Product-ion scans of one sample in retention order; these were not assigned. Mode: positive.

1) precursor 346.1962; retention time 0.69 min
{"mz": [84.0456, 86.0945, 116.0716, 126.0523, 130.0839, 150.0886, 168.0997, 185.1645, 186.1130, 204.1246], "relInt": [181, 228, 249, 182, 181, 166, 152, 321, 999, 288]}

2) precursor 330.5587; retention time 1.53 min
{"mz": [144.0426, 162.0549, 184.0066, 202.0174, 206.0116, 220.0270, 238.0382, 246.0062, 264.0182, 282.0272], "relInt": [131, 999, 139, 182, 218, 183, 169, 338, 321, 467]}

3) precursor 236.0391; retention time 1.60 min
{"mz": [116.0481, 134.0586, 144.0444, 148.0381, 162.0545, 190.0199, 190.0495, 202.0158, 206.0108, 220.0302], "relInt": [241, 176, 250, 171, 999, 127, 118, 147, 170, 130]}

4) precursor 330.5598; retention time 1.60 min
{"mz": [144.0438, 162.0551, 163.0576, 202.0164, 206.0108, 220.0275, 238.0386, 246.0058, 264.0183, 282.0274], "relInt": [142, 999, 137, 140, 115, 135, 118, 161, 247, 236]}

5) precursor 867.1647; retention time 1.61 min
{"mz": [246.0056, 264.0168, 282.0285, 453.0596, 454.0619, 455.0632, 457.0492, 471.0694, 472.0714], "relInt": [26, 42, 66, 999, 256, 46, 23, 298, 57]}

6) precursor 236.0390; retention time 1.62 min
{"mz": [116.0497, 134.0612, 144.0453, 146.0592, 162.0544, 163.0576, 184.0067, 202.0180, 206.0125, 220.0279], "relInt": [168, 113, 301, 96, 999, 98, 106, 96, 110, 90]}

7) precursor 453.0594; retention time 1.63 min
{"mz": [147.1148, 162.0540, 202.0181, 208.0583, 220.0306, 246.0089, 264.0176, 282.0279, 283.0293, 300.0351], "relInt": [146, 458, 141, 146, 190, 649, 748, 999, 138, 186]}

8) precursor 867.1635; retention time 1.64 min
{"mz": [208.0600, 264.0162, 282.0283, 453.0591, 454.0620, 455.0606, 471.0695, 472.0722, 473.0731], "relInt": [21, 41, 76, 999, 240, 45, 253, 77, 21]}

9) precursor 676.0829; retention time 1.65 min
{"mz": [381.0512, 396.0378, 397.0466, 399.0603, 423.0283, 424.0313, 425.0430, 451.0195, 469.0308, 470.0326], "relInt": [129, 143, 186, 217, 331, 150, 193, 173, 999, 313]}

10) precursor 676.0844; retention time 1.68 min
{"mz": [396.0384, 397.0468, 399.0606, 423.0246, 424.0269, 425.0415, 451.0185, 467.0336, 469.0303, 470.0348], "relInt": [144, 185, 182, 314, 179, 222, 149, 190, 999, 274]}

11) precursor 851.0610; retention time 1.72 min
{"mz": [230.0416, 231.0459, 231.1697, 232.0483, 233.1507, 437.0790, 438.0833, 439.0745, 440.0757, 644.0088], "relInt": [999, 99, 46, 38, 38, 100, 142, 209, 46, 127]}

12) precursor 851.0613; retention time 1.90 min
{"mz": [214.0882, 228.0611, 230.0417, 231.0441, 231.1090, 231.1702, 233.1478, 622.0263, 644.0065, 645.0131], "relInt": [47, 60, 999, 119, 45, 51, 133, 118, 62, 40]}

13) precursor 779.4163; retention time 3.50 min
{"mz": [244.1296, 245.1312, 263.1373, 341.1857, 357.2123, 359.1969, 369.1782, 387.1890, 482.2626, 725.3868], "relInt": [999, 272, 98, 202, 105, 121, 325, 136, 197, 105]}

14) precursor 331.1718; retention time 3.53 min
{"mz": [107.0492, 131.0829, 181.0470, 201.1608, 215.1074, 259.1514, 260.1538, 261.1570, 263.1187, 331.1721], "relInt": [132, 74, 78, 74, 73, 999, 175, 73, 86, 876]}

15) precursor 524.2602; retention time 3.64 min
{"mz": [86.0955, 110.0750, 120.0793, 136.0746, 175.1177, 183.0851, 187.1447, 201.1242, 213.1232, 218.1006], "relInt": [955, 736, 999, 558, 505, 698, 502, 634, 622, 967]}

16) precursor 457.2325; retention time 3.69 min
{"mz": [107.0482, 126.0904, 143.1169, 144.1014, 180.1015, 206.1176, 207.1230, 291.1706, 292.1519, 309.1797], "relInt": [254, 310, 133, 314, 584, 999, 118, 122, 253, 371]}

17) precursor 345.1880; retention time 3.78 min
{"mz": [273.1670, 274.1692, 275.1743, 345.1886], "relInt": [999, 93, 27, 539]}

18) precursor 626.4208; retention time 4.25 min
{"mz": [115.0855, 185.1298, 227.1744, 298.2124, 400.2571, 541.0079, 622.0268, 623.0299, 624.0308, 626.4194], "relInt": [72, 86, 86, 105, 50, 120, 76, 999, 416, 133]}

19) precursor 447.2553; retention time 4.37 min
{"mz": [134.0271, 136.0606, 147.1170, 161.1338, 177.0545, 375.2342, 376.2381, 377.2446, 445.2538, 447.2548], "relInt": [46, 44, 51, 45, 44, 999, 253, 65, 95, 761]}

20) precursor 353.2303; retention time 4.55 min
{"mz": [105.0694, 114.0973, 121.1061, 139.1082, 143.0897, 145.0987, 159.1159, 247.1800, 351.2118, 353.2271], "relInt": [336, 281, 227, 213, 214, 267, 416, 209, 407, 999]}

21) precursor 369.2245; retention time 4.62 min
{"mz": [91.0544, 147.1177, 161.1322, 169.1032, 171.1141, 200.2025, 211.1463, 229.9207, 355.2588, 369.2267], "relInt": [454, 519, 683, 487, 580, 506, 690, 506, 963, 999]}

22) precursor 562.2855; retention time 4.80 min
{"mz": [174.0950, 209.1304, 213.1663, 225.1600, 227.1813, 253.1531, 319.2411, 337.2518, 428.2963, 429.2982], "relInt": [274, 181, 273, 211, 225, 190, 195, 439, 999, 307]}

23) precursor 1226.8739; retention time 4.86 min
{"mz": [159.1169, 337.2502, 355.2624, 356.2650, 357.2690, 373.2724, 374.2765, 375.2810, 391.2828, 392.2855], "relInt": [41, 61, 705, 167, 41, 999, 288, 43, 153, 59]}

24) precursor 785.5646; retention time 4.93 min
{"mz": [299.1977, 344.2574, 361.2837, 362.2864, 365.3143, 379.2429, 379.2945, 380.2976, 381.2257, 383.3248], "relInt": [55, 109, 785, 171, 255, 59, 999, 243, 44, 54]}

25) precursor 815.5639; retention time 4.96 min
{"mz": [335.2375, 353.2466, 354.2492, 355.2621, 371.2570, 372.2617, 373.2718, 389.2669, 390.2712, 407.2776], "relInt": [195, 814, 272, 675, 999, 301, 519, 627, 177, 311]}

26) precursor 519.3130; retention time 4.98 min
{"mz": [171.0917, 197.1269, 200.1435, 215.1176, 227.1540, 328.2000, 447.2921, 448.2950, 449.2986, 519.3129], "relInt": [16, 41, 23, 30, 20, 42, 768, 223, 41, 999]}

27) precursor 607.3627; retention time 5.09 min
{"mz": [166.0869, 168.0994, 271.1426, 279.2327, 289.1547, 293.1870, 535.3433, 536.3466, 537.3492, 607.3638], "relInt": [55, 43, 50, 45, 56, 53, 362, 92, 66, 999]}

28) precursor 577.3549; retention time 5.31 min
{"mz": [116.0692, 176.1068, 263.1383, 289.1908, 290.1959, 317.1838, 505.3329, 506.3363, 507.3407, 577.3541], "relInt": [21, 37, 30, 70, 21, 21, 468, 105, 28, 999]}

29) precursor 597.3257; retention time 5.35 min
{"mz": [146.0602, 162.0547, 180.1002, 190.0497, 208.0608, 210.0918, 238.0851, 256.0966, 323.1753, 351.1701], "relInt": [999, 309, 744, 325, 184, 556, 679, 197, 393, 256]}

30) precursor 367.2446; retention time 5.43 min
{"mz": [97.1018, 211.0737, 211.1456, 249.1433, 254.1987, 330.2801, 334.3093, 352.3363, 365.2267, 367.2445], "relInt": [143, 125, 132, 128, 129, 140, 186, 125, 167, 999]}

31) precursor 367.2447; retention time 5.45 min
{"mz": [95.0856, 133.0993, 171.1118, 182.0970, 334.3141, 347.3083, 365.1898, 365.2277, 365.2613, 367.2417], "relInt": [184, 160, 180, 148, 177, 141, 239, 186, 148, 999]}

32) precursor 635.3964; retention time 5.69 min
{"mz": [325.2396, 337.2328, 355.2617, 413.2674, 505.3241, 563.3756, 563.4783, 564.3790, 565.3810, 635.3961], "relInt": [11, 13, 22, 14, 11, 289, 17, 86, 18, 999]}

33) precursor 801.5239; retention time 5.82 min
{"mz": [355.2632, 373.2739, 391.2821, 411.2498, 412.2527, 413.2648, 414.2678, 415.2688, 431.2774, 437.1916], "relInt": [21, 23, 21, 999, 307, 882, 179, 25, 28, 23]}

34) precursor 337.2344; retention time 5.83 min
{"mz": [123.1220, 135.0804, 135.1254, 173.1344, 183.1207, 264.0156, 282.0288, 319.2422, 335.2205, 337.2337], "relInt": [158, 166, 192, 156, 170, 258, 202, 153, 236, 999]}

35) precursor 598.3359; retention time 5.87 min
{"mz": [146.0593, 162.0554, 163.0580, 190.0501, 191.0537, 208.0610, 209.0631, 245.1524, 355.2623, 356.2659], "relInt": [387, 999, 152, 543, 71, 674, 53, 55, 607, 167]}

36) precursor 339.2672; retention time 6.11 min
{"mz": [107.0863, 119.0825, 131.0842, 135.0824, 151.1126, 186.2227, 200.2008, 267.2115, 321.2557, 339.2647], "relInt": [694, 659, 548, 873, 572, 567, 902, 582, 999, 684]}

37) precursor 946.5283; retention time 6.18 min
{"mz": [263.1386, 287.1748, 315.1700, 412.2221, 428.2516, 462.2371, 525.3055, 577.2988, 716.3984, 831.4597], "relInt": [841, 635, 999, 655, 509, 662, 544, 775, 756, 695]}

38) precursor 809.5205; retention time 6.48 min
{"mz": [335.2191, 336.2197, 351.2485, 403.1901, 479.3081, 481.2177, 499.3372, 737.5013, 738.5007, 809.5213], "relInt": [41, 24, 59, 22, 19, 22, 19, 99, 46, 999]}

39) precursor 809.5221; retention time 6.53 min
{"mz": [104.1038, 278.1548, 351.2472, 387.2946, 403.1885, 483.3088, 737.4984, 738.5078, 740.5247, 809.5200], "relInt": [18, 17, 35, 20, 20, 45, 103, 17, 20, 999]}

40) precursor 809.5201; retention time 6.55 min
{"mz": [351.2509, 367.2192, 406.2155, 427.2757, 483.3069, 483.3464, 737.4974, 738.5040, 807.3870, 809.5200], "relInt": [34, 23, 28, 31, 28, 26, 64, 27, 25, 999]}

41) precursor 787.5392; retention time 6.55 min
{"mz": [103.0771, 117.0883, 131.0696, 297.2490, 379.2419, 380.2431, 381.2515, 385.1822, 427.2803, 785.5187], "relInt": [370, 302, 999, 149, 157, 300, 151, 170, 362, 152]}

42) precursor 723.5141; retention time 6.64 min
{"mz": [316.1931, 317.2076, 318.2078, 319.2247, 322.2686, 355.2630, 427.2805, 428.2844, 429.2860, 445.2931], "relInt": [32, 145, 40, 71, 42, 36, 999, 338, 64, 35]}

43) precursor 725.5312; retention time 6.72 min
{"mz": [317.2077, 318.2109, 321.2399, 425.2642, 426.2674, 427.2813, 428.2845, 429.2860], "relInt": [100, 62, 25, 164, 56, 999, 349, 68]}

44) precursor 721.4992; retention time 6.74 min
{"mz": [317.2081, 318.2107, 425.2658, 426.2684, 427.2808, 428.2832, 429.2870], "relInt": [999, 216, 679, 175, 480, 121, 25]}

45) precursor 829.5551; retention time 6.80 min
{"mz": [425.2644, 426.2681, 427.2803, 428.2841, 429.2559, 429.2877, 431.3222, 443.2756, 531.2539, 532.2591], "relInt": [946, 321, 999, 247, 35, 62, 35, 35, 87, 45]}

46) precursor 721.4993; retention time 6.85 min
{"mz": [317.1664, 317.2072, 318.2104, 319.2223, 425.2657, 426.2684, 427.2803, 428.2831, 429.2858, 453.2980], "relInt": [38, 999, 208, 42, 552, 162, 864, 293, 38, 42]}

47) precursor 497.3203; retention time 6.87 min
{"mz": [81.0712, 123.0425, 124.0431, 125.1352, 148.1220, 158.9114, 309.1790, 333.9938, 495.3081, 497.3209], "relInt": [62, 72, 73, 52, 52, 52, 50, 51, 83, 999]}

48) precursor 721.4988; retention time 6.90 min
{"mz": [297.2386, 317.2073, 318.2102, 355.2638, 425.2636, 426.2670, 427.2807, 428.2849, 429.2847, 445.2892], "relInt": [36, 999, 221, 80, 457, 104, 628, 177, 45, 43]}

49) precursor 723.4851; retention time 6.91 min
{"mz": [317.2067, 318.2108, 321.2394, 355.2621, 425.2654, 426.2661, 427.2794, 428.2831, 429.2905, 723.4833], "relInt": [297, 55, 23, 36, 129, 47, 247, 126, 30, 999]}

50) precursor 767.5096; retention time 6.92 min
{"mz": [294.2080, 349.2328, 365.2323, 393.2569, 425.2636, 427.2810, 441.2271, 442.2289, 765.5095, 767.5114], "relInt": [22, 30, 20, 24, 50, 63, 22, 27, 21, 999]}

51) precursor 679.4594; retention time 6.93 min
{"mz": [91.0670, 133.0875, 349.2324, 350.2394, 369.2585, 386.8092, 484.5313, 664.4197, 677.4575, 679.4580], "relInt": [7, 10, 13, 8, 8, 7, 7, 7, 10, 999]}

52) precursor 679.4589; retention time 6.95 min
{"mz": [147.1141, 371.2913, 417.2821, 417.7823, 426.2896, 426.7867, 427.2894, 677.4058, 677.4418, 679.4581], "relInt": [23, 53, 38, 65, 92, 59, 35, 27, 30, 999]}

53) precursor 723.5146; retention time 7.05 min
{"mz": [317.2084, 318.2149, 319.2234, 320.2247, 425.2668, 427.2813, 428.2833, 429.2920], "relInt": [88, 28, 321, 64, 28, 999, 304, 103]}

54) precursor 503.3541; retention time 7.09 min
{"mz": [161.1313, 379.1552, 451.8132, 470.2029, 485.3195, 500.3429, 501.3042, 501.3446, 501.3887, 503.3534], "relInt": [50, 49, 54, 56, 50, 55, 59, 107, 65, 999]}

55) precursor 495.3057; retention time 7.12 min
{"mz": [98.9832, 123.1189, 124.0879, 155.0104, 161.1296, 174.0936, 339.2183, 431.2403, 467.8133, 495.3074], "relInt": [286, 110, 132, 999, 110, 125, 162, 139, 112, 768]}

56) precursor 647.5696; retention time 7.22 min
{"mz": [121.0995, 306.2774, 307.2625, 321.2404, 324.2899, 325.2899, 345.2353, 346.2705, 347.2744, 348.2783], "relInt": [53, 50, 70, 52, 478, 113, 73, 999, 259, 55]}

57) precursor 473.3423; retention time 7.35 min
{"mz": [95.0879, 105.0674, 109.1007, 165.0893, 173.0956, 174.0437, 185.1330, 187.0449, 189.1251, 473.3440], "relInt": [38, 44, 40, 61, 47, 76, 37, 35, 35, 999]}

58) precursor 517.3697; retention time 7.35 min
{"mz": [109.1015, 136.0791, 144.0757, 313.2098, 344.2256, 438.1660, 438.7654, 447.2608, 515.3659, 517.3669], "relInt": [87, 97, 85, 86, 101, 86, 95, 107, 95, 999]}

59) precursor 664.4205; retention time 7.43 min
{"mz": [157.1199, 172.0772, 186.1273, 344.2298, 363.2833, 494.2688, 635.4127, 661.4563, 662.3970, 664.4153], "relInt": [96, 76, 71, 84, 87, 80, 69, 95, 551, 999]}

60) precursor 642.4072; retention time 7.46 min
{"mz": [103.0369, 117.0918, 214.1447, 321.2367, 322.2682, 343.2202, 346.2719, 373.2233, 602.0191, 642.4056], "relInt": [80, 76, 69, 90, 84, 64, 129, 67, 61, 999]}

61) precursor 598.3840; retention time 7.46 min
{"mz": [87.0426, 117.0909, 301.1417, 303.1396, 321.2397, 562.3625, 562.8773, 569.3705, 569.8746, 598.3759], "relInt": [55, 65, 79, 43, 79, 49, 53, 88, 71, 999]}

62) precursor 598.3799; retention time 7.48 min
{"mz": [103.0391, 117.0896, 175.1325, 209.1030, 301.1404, 313.2025, 321.2410, 562.3679, 569.3749, 598.3771], "relInt": [52, 126, 48, 46, 85, 58, 80, 54, 78, 999]}

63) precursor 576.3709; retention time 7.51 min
{"mz": [177.1126, 213.1644, 233.1819, 266.1426, 301.1401, 417.4848, 547.3596, 547.8632, 549.3254, 576.3657], "relInt": [63, 58, 60, 85, 58, 58, 141, 62, 60, 999]}

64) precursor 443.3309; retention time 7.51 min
{"mz": [145.1036, 159.1185, 165.0955, 203.1324, 215.1760, 217.2003, 282.6889, 287.0945, 355.2157, 443.3318], "relInt": [73, 78, 112, 82, 56, 69, 64, 55, 70, 999]}

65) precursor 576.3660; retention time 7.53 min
{"mz": [89.0072, 105.0389, 105.0695, 254.2173, 301.1350, 368.2663, 547.3574, 547.8631, 574.4149, 576.3648], "relInt": [63, 70, 64, 107, 70, 64, 162, 82, 60, 999]}

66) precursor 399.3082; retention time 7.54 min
{"mz": [95.0835, 109.1038, 115.9618, 123.1154, 201.1633, 269.9278, 311.2963, 343.2122, 352.3692, 399.3090], "relInt": [118, 129, 152, 132, 159, 128, 159, 109, 128, 999]}

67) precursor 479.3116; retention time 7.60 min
{"mz": [93.1275, 161.0185, 165.0881, 247.0518, 327.1840, 328.1846, 331.2131, 343.2236, 395.2533, 479.3103], "relInt": [97, 84, 108, 90, 88, 109, 90, 84, 142, 999]}

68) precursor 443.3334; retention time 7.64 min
{"mz": [91.0518, 109.0972, 121.0982, 135.1165, 137.1377, 161.0924, 175.1574, 191.1052, 385.2391, 443.3323], "relInt": [71, 90, 71, 90, 107, 85, 71, 86, 71, 999]}

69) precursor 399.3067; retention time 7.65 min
{"mz": [107.0841, 115.9608, 117.9598, 135.1183, 217.0491, 254.1417, 313.1873, 337.2021, 379.3206, 399.3061], "relInt": [68, 106, 68, 83, 118, 73, 80, 81, 83, 999]}

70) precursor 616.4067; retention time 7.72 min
{"mz": [103.0381, 117.0901, 147.0610, 317.1778, 332.2235, 361.1861, 419.2220, 478.2640, 535.3079, 593.3621], "relInt": [999, 980, 305, 361, 417, 529, 392, 364, 703, 398]}

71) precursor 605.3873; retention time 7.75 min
{"mz": [103.0403, 165.0912, 175.1326, 329.2877, 433.2366, 491.2759, 547.7133, 576.3817, 576.8905, 605.3839], "relInt": [82, 187, 103, 61, 61, 92, 78, 121, 64, 999]}

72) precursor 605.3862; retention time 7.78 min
{"mz": [161.0942, 165.0912, 219.1824, 269.1346, 307.2268, 331.2162, 502.9777, 576.8796, 603.4089, 605.3856], "relInt": [153, 187, 147, 185, 169, 207, 179, 254, 197, 999]}

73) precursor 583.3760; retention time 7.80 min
{"mz": [117.0921, 146.0623, 205.0153, 307.2220, 331.2182, 545.2726, 554.3690, 554.8781, 558.0163, 583.3729], "relInt": [110, 97, 79, 102, 89, 100, 199, 100, 145, 999]}

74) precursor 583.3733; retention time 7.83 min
{"mz": [136.0606, 213.1180, 302.2484, 332.1836, 478.9728, 554.3713, 558.0152, 565.3834, 581.2709, 583.3724], "relInt": [141, 114, 108, 108, 137, 148, 115, 112, 111, 999]}

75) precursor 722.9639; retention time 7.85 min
{"mz": [83.0612, 117.0912, 177.1141, 233.1766, 319.1339, 331.2140, 373.2367, 424.3203, 693.9397, 722.9597], "relInt": [69, 160, 69, 118, 99, 78, 85, 67, 64, 999]}

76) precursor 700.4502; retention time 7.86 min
{"mz": [108.0849, 117.0921, 157.1206, 175.1332, 327.2320, 328.2293, 373.2303, 449.2371, 671.4467, 700.4448], "relInt": [73, 130, 56, 57, 92, 52, 209, 49, 63, 999]}

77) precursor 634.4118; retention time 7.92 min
{"mz": [108.0851, 117.0910, 186.1244, 233.1740, 337.2323, 351.2518, 605.4070, 605.9121, 606.4080, 634.4072], "relInt": [62, 45, 41, 40, 41, 39, 41, 61, 39, 999]}

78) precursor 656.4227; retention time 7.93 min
{"mz": [117.0902, 157.1023, 175.1322, 255.1528, 303.1407, 351.2502, 419.2220, 627.4147, 627.9222, 656.4180], "relInt": [107, 42, 39, 55, 45, 90, 46, 91, 45, 999]}

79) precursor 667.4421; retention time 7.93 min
{"mz": [117.0874, 118.0943, 337.1063, 351.2450, 405.2068, 463.2470, 505.3343, 634.4084, 637.3772, 664.4137], "relInt": [746, 612, 543, 538, 700, 746, 598, 999, 631, 829]}

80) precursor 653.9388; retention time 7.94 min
{"mz": [99.0780, 103.0376, 108.0851, 117.0910, 327.2388, 351.2527, 361.1857, 373.2286, 447.2930, 650.4276], "relInt": [408, 671, 474, 488, 615, 999, 520, 497, 492, 460]}

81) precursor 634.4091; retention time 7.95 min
{"mz": [79.0664, 117.0909, 175.1292, 301.1405, 317.1623, 353.2643, 375.1926, 473.2824, 605.3965, 634.4066], "relInt": [31, 59, 51, 29, 28, 29, 31, 32, 33, 999]}

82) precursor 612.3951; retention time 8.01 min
{"mz": [175.1346, 280.2341, 305.2383, 389.2158, 448.2520, 546.3704, 583.3865, 583.8917, 593.3871, 612.3915], "relInt": [87, 60, 61, 51, 77, 51, 168, 100, 83, 999]}

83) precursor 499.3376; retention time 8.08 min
{"mz": [107.0656, 121.0987, 121.9468, 162.0796, 319.2036, 389.3134, 437.3338, 497.2793, 497.3582, 499.3379], "relInt": [64, 62, 74, 73, 73, 67, 82, 85, 64, 999]}

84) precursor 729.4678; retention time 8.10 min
{"mz": [117.0908, 133.0887, 175.1310, 177.1142, 233.1757, 353.2017, 389.2455, 700.4598, 700.9748, 729.4661], "relInt": [91, 51, 57, 42, 41, 39, 41, 51, 42, 999]}

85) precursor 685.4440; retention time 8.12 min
{"mz": [99.0812, 103.0399, 108.0867, 115.0752, 117.0917, 175.1343, 233.1764, 313.1993, 656.4306, 685.4403], "relInt": [33, 53, 36, 44, 88, 37, 38, 35, 39, 999]}

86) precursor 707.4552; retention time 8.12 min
{"mz": [117.0897, 175.1306, 255.1585, 371.2346, 377.1585, 389.2549, 435.2538, 464.2512, 678.4489, 707.4534], "relInt": [109, 88, 45, 57, 48, 54, 45, 42, 54, 999]}

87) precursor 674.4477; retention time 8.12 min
{"mz": [103.0375, 108.0854, 205.1059, 361.1828, 419.2276, 477.2662, 478.2657, 535.3077, 593.3445, 651.3862], "relInt": [702, 662, 710, 911, 999, 875, 546, 710, 770, 995]}

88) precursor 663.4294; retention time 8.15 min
{"mz": [103.0361, 157.1233, 313.1953, 433.2348, 491.2716, 550.3312, 564.3768, 634.4235, 635.4263, 663.4271], "relInt": [46, 34, 40, 32, 35, 36, 32, 106, 43, 999]}

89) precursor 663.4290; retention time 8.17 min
{"mz": [99.0807, 117.0904, 313.1967, 335.2231, 351.2463, 549.3278, 634.4281, 634.9271, 661.4468, 663.4269], "relInt": [71, 63, 57, 58, 63, 58, 72, 80, 59, 999]}

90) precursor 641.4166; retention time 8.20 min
{"mz": [99.0788, 108.0843, 117.0884, 175.1329, 313.1876, 390.2526, 477.3021, 612.4080, 612.9185, 641.4139], "relInt": [65, 83, 86, 60, 57, 55, 60, 146, 59, 999]}

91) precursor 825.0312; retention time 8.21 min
{"mz": [87.0424, 117.0906, 133.0857, 177.1152, 233.1718, 313.1999, 331.2039, 345.3110, 785.4856, 825.0312], "relInt": [200, 273, 211, 209, 313, 194, 185, 168, 183, 999]}

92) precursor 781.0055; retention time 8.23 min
{"mz": [103.0364, 117.0910, 124.0812, 175.1321, 186.1223, 209.1103, 313.2025, 447.2935, 609.3459, 781.0021], "relInt": [62, 80, 59, 55, 75, 78, 68, 68, 86, 999]}

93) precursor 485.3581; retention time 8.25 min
{"mz": [159.1120, 172.9727, 217.2003, 228.2225, 301.0985, 345.2370, 346.2239, 425.1601, 483.3870, 485.3583], "relInt": [47, 41, 51, 41, 40, 40, 39, 44, 68, 999]}

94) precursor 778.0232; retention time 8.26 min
{"mz": [99.0787, 103.0416, 117.0906, 175.1300, 215.1451, 479.2381, 751.4954, 774.0087, 774.5081, 775.0225], "relInt": [611, 388, 725, 818, 472, 417, 619, 464, 999, 738]}

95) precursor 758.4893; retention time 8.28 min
{"mz": [115.0741, 117.0901, 157.1230, 233.1775, 313.1960, 389.2472, 390.2440, 564.3704, 681.4070, 758.4886], "relInt": [47, 76, 54, 53, 69, 48, 48, 48, 71, 999]}

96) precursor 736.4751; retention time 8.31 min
{"mz": [99.0813, 103.0405, 117.0906, 175.1313, 331.2097, 347.1638, 463.2526, 505.3346, 707.4691, 736.4744], "relInt": [76, 58, 83, 58, 57, 64, 55, 53, 75, 999]}

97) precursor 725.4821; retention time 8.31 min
{"mz": [87.0464, 103.0385, 115.0742, 117.0907, 175.1334, 233.1742, 521.2968, 695.4209, 721.9584, 723.4596], "relInt": [584, 948, 661, 999, 620, 580, 525, 753, 566, 624]}

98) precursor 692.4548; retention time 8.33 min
{"mz": [87.0427, 108.0845, 117.0914, 175.1300, 375.1957, 389.2480, 433.2437, 663.4543, 665.4160, 692.4498], "relInt": [37, 72, 50, 44, 50, 39, 34, 35, 36, 999]}

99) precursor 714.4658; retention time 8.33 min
{"mz": [99.0797, 108.0854, 117.0899, 175.1351, 535.3105, 593.3544, 685.4630, 685.9637, 686.4620, 714.4608], "relInt": [55, 58, 115, 54, 58, 51, 53, 65, 57, 999]}

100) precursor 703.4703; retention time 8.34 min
{"mz": [103.0397, 117.0912, 175.1351, 233.1747, 255.1550, 389.2537, 478.2732, 593.3439, 651.3803, 659.2810], "relInt": [635, 999, 649, 878, 541, 588, 551, 565, 831, 826]}

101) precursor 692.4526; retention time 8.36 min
{"mz": [103.0373, 117.0908, 157.1218, 175.1355, 351.2577, 405.2341, 456.3411, 663.4387, 663.9598, 692.4503], "relInt": [50, 66, 47, 44, 37, 36, 35, 50, 42, 999]}

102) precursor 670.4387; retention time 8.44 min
{"mz": [117.0548, 117.0906, 118.1078, 389.2176, 593.4067, 641.4432, 641.9339, 667.4036, 668.4076, 670.4388], "relInt": [56, 82, 44, 54, 45, 130, 47, 45, 60, 999]}

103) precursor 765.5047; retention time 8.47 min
{"mz": [87.0447, 108.0839, 117.0909, 157.1228, 175.1371, 579.3442, 637.3786, 737.5021, 753.4631, 765.4980], "relInt": [47, 51, 99, 36, 71, 52, 40, 39, 40, 999]}

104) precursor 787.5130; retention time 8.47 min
{"mz": [115.0750, 117.0899, 186.1279, 215.1463, 233.1763, 331.2092, 389.2480, 447.3012, 537.3288, 787.5110], "relInt": [54, 106, 57, 59, 75, 54, 102, 80, 55, 999]}

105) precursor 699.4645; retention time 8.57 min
{"mz": [87.0425, 115.0751, 117.0904, 157.1203, 175.1312, 186.1219, 371.2280, 396.2286, 670.4512, 670.9523], "relInt": [304, 585, 999, 372, 408, 360, 577, 310, 732, 327]}

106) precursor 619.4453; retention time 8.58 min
{"mz": [331.9530, 351.9572, 393.9677, 413.9740, 415.9701, 455.9844, 475.9923, 477.9885, 540.0037, 558.0123], "relInt": [152, 116, 236, 188, 154, 190, 213, 352, 999, 331]}

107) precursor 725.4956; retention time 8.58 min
{"mz": [115.0770, 117.0912, 405.2498, 463.2796, 579.3654, 637.4146, 638.4076, 721.9652, 722.4697, 722.9695], "relInt": [250, 504, 277, 408, 343, 377, 287, 999, 805, 607]}

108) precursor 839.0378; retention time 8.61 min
{"mz": [115.0717, 117.0894, 175.1309, 186.1230, 377.1761, 449.2258, 563.3751, 667.3820, 784.4919, 839.0350], "relInt": [94, 109, 78, 74, 68, 60, 70, 64, 64, 999]}

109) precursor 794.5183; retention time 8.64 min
{"mz": [108.0834, 117.0906, 175.1327, 186.1199, 233.1738, 463.2525, 505.3441, 506.3265, 637.3687, 794.5125], "relInt": [72, 105, 60, 48, 84, 44, 51, 46, 70, 999]}

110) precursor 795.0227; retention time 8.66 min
{"mz": [99.0803, 108.0848, 117.0899, 175.1322, 186.1204, 233.1743, 244.1634, 447.2909, 505.3483, 795.0190], "relInt": [67, 57, 95, 102, 58, 74, 56, 55, 64, 999]}

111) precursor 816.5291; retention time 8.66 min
{"mz": [117.0878, 164.9194, 175.1302, 177.1120, 233.1737, 291.2170, 447.2949, 505.3307, 787.5613, 816.5323], "relInt": [64, 61, 78, 52, 67, 66, 74, 60, 50, 999]}

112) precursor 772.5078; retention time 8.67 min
{"mz": [117.0913, 175.1333, 233.1727, 419.2245, 447.2897, 478.2668, 505.3321, 709.4315, 744.0120, 772.5049], "relInt": [49, 54, 65, 49, 57, 38, 44, 35, 39, 999]}

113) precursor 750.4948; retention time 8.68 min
{"mz": [108.0867, 115.0777, 157.1217, 175.1331, 186.1249, 433.2414, 747.4825, 748.1525, 748.4888, 750.4914], "relInt": [81, 70, 52, 109, 43, 67, 76, 77, 68, 999]}

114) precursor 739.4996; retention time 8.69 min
{"mz": [103.0377, 117.0912, 233.1761, 375.2013, 389.2546, 433.2396, 491.2816, 549.3178, 665.4054, 666.4065], "relInt": [511, 536, 405, 422, 354, 999, 542, 358, 513, 360]}

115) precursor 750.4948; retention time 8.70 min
{"mz": [103.0389, 108.0832, 117.0902, 175.1345, 186.1262, 233.1758, 375.2009, 747.8177, 748.1482, 750.4922], "relInt": [55, 41, 41, 35, 30, 39, 42, 34, 32, 999]}

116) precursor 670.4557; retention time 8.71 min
{"mz": [99.0789, 117.0899, 331.2124, 389.2485, 447.2933, 505.3344, 563.3781, 611.0700, 668.7516, 670.4537], "relInt": [45, 89, 36, 61, 39, 54, 40, 32, 46, 999]}

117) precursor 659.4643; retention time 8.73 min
{"mz": [117.0902, 157.1254, 175.1349, 313.1968, 331.2096, 389.2530, 447.2922, 505.3353, 563.3736, 621.4180], "relInt": [277, 217, 444, 230, 395, 572, 999, 686, 404, 569]}

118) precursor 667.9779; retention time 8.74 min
{"mz": [175.1345, 233.1749, 291.2188, 331.2097, 389.2520, 390.2574, 429.2822, 447.2960, 505.3336, 563.3784], "relInt": [747, 862, 521, 525, 995, 931, 585, 956, 999, 666]}

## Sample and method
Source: Mus musculus
Mass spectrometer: maXis
Study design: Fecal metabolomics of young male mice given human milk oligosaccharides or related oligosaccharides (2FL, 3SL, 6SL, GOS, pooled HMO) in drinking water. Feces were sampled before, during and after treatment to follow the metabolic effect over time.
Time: day of treatment: d7
Treatment: GOS in drinking water
Method: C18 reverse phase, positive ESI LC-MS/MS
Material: feces
Treatment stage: Treatment
